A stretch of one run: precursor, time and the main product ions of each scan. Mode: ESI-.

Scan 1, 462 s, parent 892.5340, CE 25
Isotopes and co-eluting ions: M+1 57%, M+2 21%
mz,intensity
88.003,29
107.085,32
112.984,592
140.942,27
152.995,93
181.052,27
227.179,38
255.233,477
281.227,305
283.243,80
301.213,93
325.218,284
327.234,123
391.226,99
407.651,32
452.280,79
760.493,575
834.524,56
892.536,999

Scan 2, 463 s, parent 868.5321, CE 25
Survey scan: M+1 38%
mz,intensity
96.889,66
112.985,416
147.980,69
253.217,375
290.744,75
301.202,157
301.242,142
303.233,999
345.243,114
450.262,113
715.084,76
728.208,67
736.494,585
808.547,154
868.536,779

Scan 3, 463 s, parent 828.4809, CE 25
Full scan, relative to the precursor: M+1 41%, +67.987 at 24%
mz,intensity
152.995,130
253.217,639
255.232,236
279.233,148
283.243,247
303.233,142
304.235,152
305.240,116
327.233,999
335.041,74
391.224,128
450.261,169
518.252,124
540.418,74
554.351,68
569.914,72
575.113,75
760.493,756
768.531,160
776.538,97
828.471,408

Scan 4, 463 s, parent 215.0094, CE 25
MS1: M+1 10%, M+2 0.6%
mz,intensity
214.970,6
215.009,999
215.048,6
215.059,8
215.128,10

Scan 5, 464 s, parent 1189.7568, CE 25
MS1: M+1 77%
mz,intensity
190.784,53
233.154,454
257.155,112
301.219,52
355.817,42
913.587,205
955.582,49
1154.124,51
1171.749,610
1189.756,999

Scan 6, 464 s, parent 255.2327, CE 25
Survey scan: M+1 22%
mz,intensity
255.130,32
255.160,94
255.198,87
255.233,999

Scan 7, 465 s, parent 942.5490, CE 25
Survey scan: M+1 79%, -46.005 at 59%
mz,intensity
112.984,999
301.208,250
301.247,199
750.974,167
846.209,146

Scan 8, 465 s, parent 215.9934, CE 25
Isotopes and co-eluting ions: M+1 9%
mz,intensity
144.008,18
215.993,999

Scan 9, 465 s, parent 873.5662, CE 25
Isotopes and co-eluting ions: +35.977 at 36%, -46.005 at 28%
mz,intensity
331.264,999
331.310,22
392.097,21
813.638,32
873.567,278

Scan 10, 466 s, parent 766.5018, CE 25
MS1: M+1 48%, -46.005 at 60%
mz,intensity
113.024,22
168.006,23
168.043,72
253.217,48
254.220,30
255.233,349
259.243,64
279.233,33
280.236,26
301.201,28
301.239,32
303.233,999
304.236,41
480.277,48
706.558,340
766.510,769

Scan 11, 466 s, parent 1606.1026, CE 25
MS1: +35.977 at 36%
mz,intensity
83.011,22
129.020,21
215.993,23
228.484,35
253.217,184
279.233,999
301.223,25
303.232,372
478.295,42
504.307,29
730.808,20
732.703,20
740.524,560
741.528,29
788.523,22
790.540,600
1255.601,24

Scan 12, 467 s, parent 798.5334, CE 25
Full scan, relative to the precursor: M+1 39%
mz,intensity
140.011,103
152.995,60
193.160,70
196.038,155
219.175,694
227.201,80
255.233,280
256.236,114
273.222,469
277.219,122
279.233,205
281.249,346
282.252,222
283.265,999
301.226,174
303.232,244
305.249,368
306.253,309
307.267,88
308.268,71
317.212,716
327.233,83
331.265,164
332.268,206
452.284,61
480.312,230
738.509,262
798.533,779

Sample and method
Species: Mus musculus
Mass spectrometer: Thermo Q Exactive Plus Orbitrap
Material: liver
Treatment: 24 h fasting, no NAC
Method: negative mode, reversed phase C18
Genotype: wild type
Sample: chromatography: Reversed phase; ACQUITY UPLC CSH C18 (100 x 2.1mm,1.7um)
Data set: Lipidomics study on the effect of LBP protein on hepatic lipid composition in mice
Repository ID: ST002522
